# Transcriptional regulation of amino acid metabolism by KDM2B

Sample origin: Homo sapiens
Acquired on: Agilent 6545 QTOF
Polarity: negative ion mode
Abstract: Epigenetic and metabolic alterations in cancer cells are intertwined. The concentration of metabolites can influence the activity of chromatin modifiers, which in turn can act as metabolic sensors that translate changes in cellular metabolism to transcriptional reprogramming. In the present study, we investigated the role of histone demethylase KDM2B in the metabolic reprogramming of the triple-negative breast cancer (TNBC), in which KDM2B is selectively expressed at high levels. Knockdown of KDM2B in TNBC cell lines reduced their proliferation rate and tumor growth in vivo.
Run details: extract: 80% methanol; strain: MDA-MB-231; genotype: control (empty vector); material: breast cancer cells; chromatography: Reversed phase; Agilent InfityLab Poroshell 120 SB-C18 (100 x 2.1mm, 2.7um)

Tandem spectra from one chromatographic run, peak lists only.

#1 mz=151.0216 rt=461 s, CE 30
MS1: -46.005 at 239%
105.0160 100
104.0196 17
130.9910 15
107.0486 8
122.9514 7

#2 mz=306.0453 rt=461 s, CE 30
175.0195 100
174.0243 91
288.0332 62
289.0326 27
287.0396 23
131.0123 22
262.0386 18
244.0257 15
130.0167 14
173.0270 11
218.0311 8
243.0308 6
261.0437 6
114.1257 6
217.0329 5
202.7737 5

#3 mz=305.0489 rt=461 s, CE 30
174.0241 100
287.0395 56
288.0335 48
175.0182 36
173.0275 36
262.0386 17
220.9830 16
131.0123 16
261.0437 15
130.0167 15
154.9915 13
244.0257 11
286.0413 10
129.0199 9
259.1538 9
181.0084 8
203.2126 8
181.9778 7

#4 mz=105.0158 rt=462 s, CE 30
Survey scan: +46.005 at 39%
71.2553 100
63.6040 37
89.6174 33
61.6984 33

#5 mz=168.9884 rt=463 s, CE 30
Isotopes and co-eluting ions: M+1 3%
168.9887 100
125.0959 5
128.9948 4
123.9767 3
57.9073 3

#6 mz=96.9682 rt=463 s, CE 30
78.9574 100
79.9557 8

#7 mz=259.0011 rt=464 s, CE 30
174.9972 100
129.0199 88
130.0167 73
154.9917 56
216.0386 25
217.0359 19
195.0043 18
128.0235 15
242.0349 13
87.0075 12
131.0123 12
218.9869 9
176.0007 8
89.1142 7

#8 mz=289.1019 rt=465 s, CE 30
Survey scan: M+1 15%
171.0918 100
87.0067 69
185.0024 60
131.0166 53
157.0768 41
69.8778 37
92.9437 35

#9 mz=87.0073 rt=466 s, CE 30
87.0075 100
59.3168 42
65.3546 35
55.5485 35

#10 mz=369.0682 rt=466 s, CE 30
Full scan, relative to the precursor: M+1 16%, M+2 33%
62.0715 100
85.0341 96
236.1272 88
246.9957 83
202.1806 81
111.0163 79
50.0556 68

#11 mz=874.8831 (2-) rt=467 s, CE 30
258.0927 100
276.1030 98
714.2773 88
494.2532 53
241.1304 33
999.4824 28
226.1184 27
549.1914 23
715.2708 21
1209.5186 19
164.0712 18
452.1738 18
127.0498 17
227.1022 17
488.2217 14
486.2021 14
604.2621 13
1000.4752 13
604.7556 13
209.0936 12
1044.4353 11
982.4431 10
1210.5232 10
277.1064 10
704.3508 10
1420.6400 10
697.2419 9
722.3666 9
848.3659 9
1017.4983 9
505.2081 9
244.0618 8
166.0866 8
477.2272 8
323.1348 7
732.2829 7

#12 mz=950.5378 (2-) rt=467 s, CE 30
862.0030 100
861.5003 94
846.4925 83
846.9845 76
847.4984 45
862.5063 41
825.9888 21
825.4709 21
840.9859 19
840.5011 19
796.4523 17
852.9987 16
662.3747 14
852.4703 12
826.4860 11
863.0140 11
841.4938 11
853.4985 11
662.8731 10
795.9431 9
793.4781 9
847.9910 9
808.4637 8
884.0226 8
793.9659 7
760.4557 7
838.4689 6
808.9872 6
712.9212 6
1084.6853 6
883.5242 6
837.9855 6
722.3851 6
410.2060 5
884.5214 4
734.3926 4

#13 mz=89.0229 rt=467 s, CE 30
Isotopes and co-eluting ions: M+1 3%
89.0233 100
73.6095 3
67.7767 2
59.0125 2
72.5811 2
67.5355 2

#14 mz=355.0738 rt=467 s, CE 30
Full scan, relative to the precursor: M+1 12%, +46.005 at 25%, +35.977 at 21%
157.0767 100
311.0863 8
158.0791 5

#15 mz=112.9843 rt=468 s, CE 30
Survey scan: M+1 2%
68.9943 100
112.9848 5
71.8541 2

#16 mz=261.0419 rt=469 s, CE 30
130.0167 100
131.0123 62
129.0198 26
218.0309 26
217.0327 16
243.0303 10
261.0432 10
244.0258 8
219.0258 4
216.0386 2

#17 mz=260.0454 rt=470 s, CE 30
130.0166 100
129.0197 60
217.0358 28
131.0122 26
243.0302 15
218.0311 9
174.9973 8
216.0382 8
242.0348 8
260.0455 8
154.9915 5
128.0234 4
195.0043 2

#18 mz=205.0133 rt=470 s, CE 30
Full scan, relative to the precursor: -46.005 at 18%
159.0082 100
158.0108 36
131.0122 23
130.0165 11
164.9956 6
175.0185 5
205.0132 3
174.0243 3
161.0223 2

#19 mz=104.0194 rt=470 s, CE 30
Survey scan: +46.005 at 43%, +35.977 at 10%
72.9337 100
84.5004 83
96.8760 80

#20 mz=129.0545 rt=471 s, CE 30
72.5078 100
54.9637 82
84.5438 81

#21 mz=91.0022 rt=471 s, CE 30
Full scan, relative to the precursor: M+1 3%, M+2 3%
71.8315 100
57.2287 57
59.5310 53

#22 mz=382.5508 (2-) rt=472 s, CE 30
78.9574 100
134.0466 43
419.0463 22
339.0784 21
357.0882 14
158.9247 14
408.0163 14
272.9579 12
96.9683 11
72.3021 11
686.1475 9
211.0022 9
687.1373 8
244.4674 7
77.8075 7
552.1458 7
135.0504 7
465.3311 7
130.6943 7
78.1773 7
603.5724 6
167.5663 6
132.2211 6
189.7186 6

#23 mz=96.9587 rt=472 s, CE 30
96.9584 100
78.9574 54
79.9558 5

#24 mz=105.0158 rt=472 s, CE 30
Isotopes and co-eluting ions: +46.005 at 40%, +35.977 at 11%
72.1165 100
100.1588 94
59.3198 60

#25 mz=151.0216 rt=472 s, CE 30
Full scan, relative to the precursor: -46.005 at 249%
105.0158 100
131.0123 20
104.0196 11
107.0486 10
122.9514 8

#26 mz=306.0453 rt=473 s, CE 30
175.0191 100
174.0241 97
288.0331 60
287.0396 22
262.0386 20
130.0167 18
289.0334 18
131.0123 15
173.0270 14
244.0293 13
263.0352 10
218.0311 10
245.0231 8
181.0061 5
92.9556 4
274.9535 4
248.7502 4

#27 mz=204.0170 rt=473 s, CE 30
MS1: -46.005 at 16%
158.0108 100
159.0083 89
130.0166 24
131.0122 23
157.0151 12
174.0242 6
164.9957 5
175.0193 4
161.0223 3
185.0024 2
116.9934 2
129.0199 2

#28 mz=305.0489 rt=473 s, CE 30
174.0244 100
287.0399 50
288.0337 48
175.0193 46
173.0265 38
262.0386 16
130.0167 14
261.0437 14
131.0123 13
244.0293 11
286.0413 10
220.9830 8
218.0311 7
181.0084 7
243.0308 6
129.0199 5
131.9691 5

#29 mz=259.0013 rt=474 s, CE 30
129.0199 100
130.0167 84
174.9973 80
154.9911 42
216.0386 26
195.0043 17
128.0235 17
242.0349 16
217.0329 13
241.0379 9
198.9824 7
87.0075 6
91.9949 5
143.0705 5
112.0520 5
99.8921 5
99.1229 5

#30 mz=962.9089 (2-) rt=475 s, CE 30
196.0729 100
407.1358 82
798.4230 67
781.3255 61
1185.5498 53
338.0979 48
1155.5385 45
464.2475 41
1206.5382 34
218.0952 33
796.3479 30
270.0555 30
1156.5499 28
781.8415 28
213.0992 27
1186.5564 26
796.8384 24
1137.5372 24
799.4048 23
611.7845 23
1167.5587 22
790.8347 22
805.3331 22
790.3497 21
602.7715 20
1173.5605 20
288.1220 19
816.4370 19
577.2635 19
308.0897 19
1138.5204 19
236.0653 18
772.8378 18
798.8263 18
744.4042 18
603.2772 18
